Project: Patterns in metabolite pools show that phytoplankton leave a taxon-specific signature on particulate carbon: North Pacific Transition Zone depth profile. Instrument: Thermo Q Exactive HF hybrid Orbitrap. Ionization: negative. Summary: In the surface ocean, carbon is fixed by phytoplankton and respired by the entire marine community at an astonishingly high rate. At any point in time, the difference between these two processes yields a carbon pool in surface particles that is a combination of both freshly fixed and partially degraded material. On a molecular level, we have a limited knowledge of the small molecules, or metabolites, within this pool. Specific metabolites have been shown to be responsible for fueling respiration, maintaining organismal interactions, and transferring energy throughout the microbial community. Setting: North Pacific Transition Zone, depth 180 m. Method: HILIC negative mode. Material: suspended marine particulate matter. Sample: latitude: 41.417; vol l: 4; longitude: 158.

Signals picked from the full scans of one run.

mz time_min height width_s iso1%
254.971 10.99 3.7e4 25 -
547.489 10.99 3.0e4 6 -
873.343 10.99 2.8e4 13 -
464.987 11.01 4.6e5 27 26
460.994 11.01 3.8e5 28 -
411.984 11.01 2.2e5 25 -
596.498 11.01 2.1e5 7 -
516.992 11.01 1.6e5 19 -
513.997 11.01 1.2e5 25 -
514.995 11.01 1.0e5 23 -
568.997 11.01 9.5e4 12 -
835.012 11.01 8.0e4 19 -
180.946 11.01 7.4e4 7 -
545.491 11.01 7.0e4 19 -
731.003 11.01 6.7e4 6 91
787.002 11.01 6.5e4 12 -
757.504 11.01 4.8e4 6 -
196.973 11.01 4.8e4 21 -
703.503 11.01 4.7e4 9 -
572.991 11.01 4.4e4 19 -
704.501 11.01 4.1e4 7 -
651.498 11.01 3.9e4 3 -
650.500 11.01 3.6e4 4 -
194.976 11.01 3.5e4 27 -
649.501 11.01 3.4e4 6 -
601.490 11.01 3.1e4 20 -
706.498 11.01 2.5e4 16 -
490.990 11.01 2.5e4 13 -
383.984 11.01 1.6e4 10 -
233.950 11.03 4.9e4 19 -
131.034 11.04 2.7e4 7 -
248.055 11.07 3.9e5 27 -
148.863 11.07 3.8e5 4 -
130.888 11.07 3.3e5 3 -
96.921 11.07 3.0e5 5 -
128.891 11.07 2.8e5 5 -
100.970 11.07 2.3e5 19 -
138.859 11.07 1.7e5 20 -
160.842 11.07 1.1e5 6 -
96.987 11.07 9.9e4 30 -
135.944 11.07 6.6e4 5 -
136.877 11.09 4.4e5 5 -
61.000 11.09 4.2e5 4 -
138.875 11.09 4.2e5 4 -
126.903 11.09 3.9e5 7 -
82.953 11.09 3.2e5 8 -
197.808 11.09 2.9e5 15 -
164.839 11.09 2.8e5 4 -
170.996 11.09 2.7e5 6 -
162.842 11.09 2.6e5 4 -
128.900 11.09 2.6e5 6 -
210.932 11.09 2.2e5 5 -
195.811 11.09 2.1e5 11 -
196.065 11.09 2.0e5 41 -
130.956 11.09 1.8e5 5 -
215.033 11.09 1.7e5 6 -
166.836 11.09 1.6e5 5 -
140.872 11.09 1.6e5 5 -
304.016 11.09 1.5e5 24 -
199.805 11.09 1.4e5 28 -
152.883 11.09 1.2e5 8 -
91.058 11.09 1.0e5 11 -
84.950 11.09 9.4e4 6 -
363.972 11.09 7.7e4 8 -
162.838 11.09 6.6e4 7 -
361.975 11.09 6.5e4 5 -
810.128 11.09 6.1e4 4 -
130.897 11.09 5.3e4 4 -
108.937 11.11 2.0e5 17 -
165.040 11.11 1.4e5 9 -
170.833 11.11 1.2e5 9 -
417.181 11.11 1.0e5 17 -
173.045 11.11 9.8e4 28 -
140.071 11.11 8.1e4 11 -
97.215 11.11 6.9e4 13 -
169.098 11.11 5.9e4 8 -
98.024 11.11 4.5e4 6 -
99.969 11.12 3.3e5 14 -
61.003 11.12 1.5e5 6 -
116.906 11.14 1.6e5 49 -
98.948 11.14 1.4e5 10 -
110.934 11.14 1.0e5 15 -
61.018 11.15 2.3e5 14 -
227.560 11.15 1.4e5 7 -
143.034 11.15 6.3e4 12 -
117.018 11.17 1.1e5 28 -
115.003 11.17 7.5e4 11 -
136.891 11.18 2.9e5 25 -
154.062 11.18 1.5e5 10 -
222.791 11.18 7.0e4 11 -
178.815 11.20 4.1e5 28 -
96.723 11.20 9.4e4 16 -
118.951 11.20 6.0e4 13 -
140.919 11.22 3.0e5 28 -
142.916 11.22 2.8e5 32 -
96.951 11.22 8.6e4 19 -
237.125 11.23 1.7e5 21 -
145.051 11.26 2.4e5 7 -
180.812 11.26 2.2e5 26 -
99.969 11.28 2.7e5 27 -
120.056 11.28 1.2e5 7 -
82.029 11.28 1.0e5 5 -
138.019 11.28 9.2e4 16 -
162.893 11.28 9.0e4 19 -
160.896 11.28 9.0e4 18 -
107.043 11.28 8.5e4 4 -
76.958 11.29 8.6e4 23 -
168.050 11.31 1.3e5 54 -
161.045 11.31 1.2e5 37 -
61.009 11.31 1.1e5 26 -
176.817 11.32 2.6e5 28 -
173.828 11.36 2.3e5 47 -
135.894 11.36 1.4e5 29 -
181.966 11.37 1.6e5 23 -
126.002 11.37 1.1e5 11 -
404.560 11.37 1.0e5 9 -
116.934 11.39 4.1e5 38 -
145.051 11.39 3.3e5 13 -
134.035 11.39 1.3e5 20 -
98.024 11.39 9.8e4 20 -
252.884 11.39 5.0e4 8 -
143.071 11.40 1.2e5 48 -
135.944 11.42 1.1e5 15 -
215.056 11.42 9.2e4 34 -
393.055 11.42 6.8e4 9 -
128.032 11.44 4.4e5 13 -
79.956 11.44 6.2e4 9 -
283.265 11.45 2.9e5 134 -
211.786 11.45 1.3e5 70 -
95.979 11.45 9.5e4 23 -
128.932 11.45 6.8e4 7 -
103.039 11.47 3.7e5 28 -
118.903 11.47 1.9e5 30 -
60.974 11.47 1.5e5 48 -
61.036 11.48 1.4e5 26 -
138.032 11.48 1.2e5 8 -
132.056 11.50 4.1e5 5 -
133.051 11.50 1.3e5 12 -
120.056 11.50 1.3e5 14 -
60.978 11.50 1.0e5 10 -
249.970 11.50 9.3e4 26 -
83.024 11.52 4.4e5 6 -
136.051 11.52 1.8e5 8 -
124.051 11.52 1.4e5 15 -
157.050 11.56 1.6e5 49 -
171.139 11.56 1.4e5 56 -
88.003 11.56 1.2e5 77 -
61.010 11.56 1.1e5 21 -
213.074 11.58 9.3e4 17 -
61.027 11.59 2.4e5 29 -
60.870 11.61 4.6e5 11 -
61.006 11.61 1.1e5 15 -
82.029 11.62 1.9e5 9 -
82.040 11.62 1.6e5 4 -
449.083 11.62 1.3e5 8 -
150.067 11.62 1.1e5 8 -
145.061 11.64 3.0e5 7 -
377.086 11.64 2.4e5 7 -
352.147 11.67 3.6e5 11 -
411.109 11.67 1.5e5 10 -
341.110 11.67 1.5e5 8 -
60.979 11.67 1.4e5 24 -
743.285 11.67 1.4e5 4 -
433.076 11.68 3.5e5 10 -
435.074 11.68 3.4e5 10 -
447.086 11.68 1.6e5 13 -
390.120 11.68 1.5e5 11 -
399.156 11.68 1.3e5 7 -
355.154 11.68 7.5e4 8 -
61.002 11.72 2.8e5 6 -
61.027 11.73 2.4e5 14 -
375.132 11.73 1.6e5 12 -
199.805 11.73 9.2e4 8 -
170.996 11.75 1.2e5 8 -
91.039 11.75 8.4e4 7 -
256.237 11.75 7.7e4 8 -
115.076 11.78 4.3e5 136 -
157.015 11.79 1.2e5 39 -
138.019 11.81 9.9e4 17 -
225.796 11.82 1.7e5 24 -
60.979 11.82 1.5e5 8 -
129.019 11.82 9.9e4 17 -
184.007 11.82 6.9e4 12 -
224.013 11.84 1.9e5 28 -
227.559 11.84 1.5e5 6 -
117.018 11.84 9.7e4 19 -
74.961 11.85 2.0e5 41 -
61.010 11.85 1.3e5 8 -
222.915 11.88 1.3e5 38 -
172.957 11.88 8.9e4 9 -
60.870 11.90 4.8e5 10 -
249.977 11.90 2.5e5 127 -
61.027 11.90 2.4e5 15 -
136.877 11.90 9.7e4 10 -
227.562 11.91 1.7e5 36 -
226.010 11.91 9.8e4 10 -
143.034 11.91 7.1e4 6 -
82.029 11.93 1.3e5 11 -
92.927 11.95 3.1e5 31 -
148.051 11.95 1.3e5 12 -
138.875 11.96 9.6e4 12 -
123.055 11.98 1.1e5 9 -
95.979 11.98 1.0e5 5 -
350.868 11.99 1.5e5 46 -
135.944 11.99 9.6e4 17 -
240.882 11.99 8.4e4 7 -
173.045 11.99 7.7e4 10 -
91.039 12.01 9.3e4 16 -
61.027 12.02 3.1e5 4 -
213.073 12.02 8.8e4 10 -
60.957 12.04 2.4e5 5 -
136.051 12.04 1.6e5 14 -
61.009 12.04 1.5e5 50 -
61.004 12.05 1.3e5 6 -
117.018 12.07 1.1e5 6 -
155.059 12.07 6.8e4 7 -
85.028 12.08 1.3e5 33 -
168.027 12.10 1.3e5 5 -
102.055 12.10 1.2e5 8 -
170.996 12.13 1.4e5 12 -
61.037 12.13 1.2e5 8 -
61.011 12.15 1.2e5 11 -
60.948 12.16 3.0e5 10 -
60.957 12.16 2.1e5 8 -
174.889 12.18 4.1e5 9 -
74.024 12.18 1.2e5 12 -
184.007 12.18 1.1e5 7 -
157.015 12.19 1.4e5 6 -
132.056 12.21 3.6e5 7 -
346.057 12.22 1.8e5 12 -
124.051 12.22 1.0e5 13 -
60.957 12.24 3.1e5 11 -
249.970 12.24 1.2e5 14 -
213.784 12.26 2.2e5 15 -
373.023 12.26 2.0e5 11 -
60.974 12.26 1.6e5 20 -
170.996 12.27 9.7e4 28 -
409.001 12.29 1.8e5 12 -
115.003 12.32 4.3e5 8 -
71.013 12.32 1.5e5 7 -
89.023 12.33 1.7e5 27 -
91.039 12.33 9.6e4 7 -
237.125 12.33 7.2e4 8 -
216.830 12.35 9.6e4 9 -
173.828 12.37 1.2e5 6 -
91.029 12.43 2.7e5 21 -
168.050 12.43 1.2e5 12 -
121.051 12.43 1.1e5 20 -
136.051 12.43 9.4e4 6 -
61.017 12.44 2.3e5 10 -
61.010 12.44 1.2e5 7 -
206.047 12.44 1.1e5 14 -
117.018 12.44 1.0e5 19 -
61.003 12.46 2.9e5 15 -
61.036 12.46 2.3e5 11 -
82.029 12.46 1.3e5 12 -
249.970 12.46 1.0e5 7 -
411.109 12.47 1.8e5 13 -
227.560 12.47 1.8e5 18 -
101.035 12.47 1.4e5 88 -
352.147 12.49 4.2e5 11 -
116.906 12.49 1.4e5 22 -
390.120 12.49 1.3e5 7 -
375.132 12.50 3.2e5 11 -
388.123 12.50 3.1e5 10 -
168.027 12.50 2.0e5 8 -
500.204 12.50 1.9e5 6 -
416.146 12.52 1.6e5 6 -
128.035 12.53 2.2e5 8 -
102.055 12.53 2.1e5 10 -
157.015 12.53 1.2e5 51 -
435.074 12.55 2.9e5 9 -
433.076 12.55 2.9e5 11 -
109.040 12.58 4.3e5 18 -
145.051 12.58 3.1e5 7 -
92.024 12.58 1.7e5 7 -
98.024 12.58 1.1e5 8 -
150.067 12.58 1.0e5 7 -
135.944 12.58 8.5e4 19 -
226.054 12.60 7.8e4 8 -
134.035 12.61 1.6e5 16 -
136.891 12.61 1.2e5 10 -
163.062 12.61 1.2e5 7 -
124.051 12.61 1.1e5 14 -
82.040 12.63 8.6e4 8 -
115.039 12.64 2.8e5 8 -
148.051 12.64 1.7e5 6 -
85.028 12.64 1.0e5 6 -
61.009 12.66 1.4e5 20 -
60.975 12.69 1.2e5 6 -
215.781 12.70 1.9e5 47 -
143.071 12.70 1.5e5 23 -
138.019 12.70 1.1e5 23 -
74.024 12.72 8.3e4 7 -
168.050 12.75 1.3e5 6 -
237.125 12.75 9.3e4 9 -
61.036 12.77 2.6e5 20 -
350.868 12.77 1.1e5 34 -
60.957 12.78 3.5e5 19 -
223.798 12.78 2.6e5 27 -
98.024 12.78 1.0e5 8 -
132.029 12.80 4.7e5 8 -
61.005 12.80 1.2e5 8 -
226.055 12.80 1.1e5 21 -
85.028 12.81 9.5e4 14 -
173.828 12.83 2.2e5 8 -
81.045 12.83 1.0e5 8 -
272.019 12.86 6.2e4 6 -
135.944 12.87 1.2e5 24 -
112.998 12.87 7.7e4 10 -
88.003 12.89 1.2e5 32 -
216.830 12.89 1.0e5 19 -
158.008 12.89 8.5e4 11 -
61.003 12.91 4.0e5 5 -
130.040 12.91 9.7e4 6 -
61.027 12.92 3.2e5 18 -
237.125 12.92 1.3e5 8 -
60.974 12.94 1.5e5 22 -
180.926 12.94 1.5e5 44 -
64.000 12.97 1.1e5 8 -
60.870 12.98 4.7e5 12 -
86.024 12.98 1.6e5 6 -
184.007 12.98 8.3e4 12 -
213.073 13.00 1.1e5 10 -
196.065 13.02 1.1e5 16 -
95.024 13.02 8.6e4 8 -
103.998 13.03 4.6e5 48 -
61.027 13.03 3.0e5 9 -
148.051 13.03 1.6e5 12 -
132.056 13.05 3.9e5 9 -
171.067 13.05 2.0e5 7 -
120.056 13.05 1.5e5 11 -
134.035 13.05 1.5e5 8 -
133.051 13.05 1.4e5 20 -
159.067 13.05 1.1e5 6 -
81.045 13.05 1.1e5 8 -
228.932 13.05 9.4e4 14 -
116.934 13.06 4.6e5 93 -
92.024 13.06 1.6e5 21 -
136.891 13.08 8.2e4 10 -
195.811 13.08 7.5e4 7 -
163.062 13.09 1.3e5 17 -
82.029 13.09 1.3e5 8 -
150.067 13.11 1.4e5 12 -
131.035 13.11 1.1e5 8 -
167.057 13.12 1.5e5 38 -
61.998 13.14 1.6e5 6 -
61.002 13.15 2.7e5 4 -
173.828 13.17 1.4e5 26 -
117.018 13.19 2.0e5 6 -
91.029 13.20 3.5e5 7 -
157.051 13.20 2.2e5 10 -
188.939 13.20 9.3e4 18 -
60.957 13.22 3.0e5 35 -
61.036 13.22 2.5e5 40 -
60.974 13.22 1.5e5 11 -
189.078 13.22 1.1e5 10 -
112.998 13.22 1.0e5 17 -
255.233 13.23 4.0e5 212 -
98.973 13.23 3.0e5 77 -
227.563 13.23 2.0e5 25 -
197.808 13.23 1.4e5 39 -
168.050 13.23 1.2e5 12 -
61.009 13.25 1.6e5 17 -
135.944 13.25 1.4e5 7 -
170.996 13.25 8.2e4 6 -
61.018 13.27 4.6e5 6 -
102.027 13.27 1.7e5 6 -
100.970 13.27 1.0e5 8 -
61.027 13.28 3.3e5 19 -
123.055 13.28 1.7e5 7 -
147.029 13.30 3.0e5 9 -
143.107 13.33 2.7e5 78 -
64.000 13.34 1.3e5 8 -
82.040 13.37 1.5e5 7 -
91.029 13.39 3.9e5 6 -
136.051 13.39 2.3e5 24 -
134.035 13.39 2.2e5 10 -
81.045 13.39 1.8e5 6 -
211.786 13.39 1.6e5 54 -
73.028 13.42 2.8e5 87 -
100.970 13.45 9.3e4 5 -
538.198 13.45 8.8e4 6 -
192.998 13.47 2.0e5 10 -
138.019 13.47 1.3e5 13 -
115.076 13.48 4.6e5 20 -
133.051 13.50 1.5e5 8 -
159.067 13.50 1.1e5 9 -
101.035 13.51 1.4e5 80 -
82.029 13.53 2.6e5 10 -
61.010 13.53 1.7e5 9 -
81.045 13.53 1.3e5 8 -
173.828 13.53 1.2e5 11 -
157.015 13.53 1.2e5 26 -
61.018 13.56 3.1e5 5 -
68.013 13.57 2.1e5 6 -
60.974 13.57 1.6e5 30 -
122.035 13.57 1.4e5 6 -
107.024 13.57 1.3e5 4 -
100.970 13.57 1.3e5 36 -
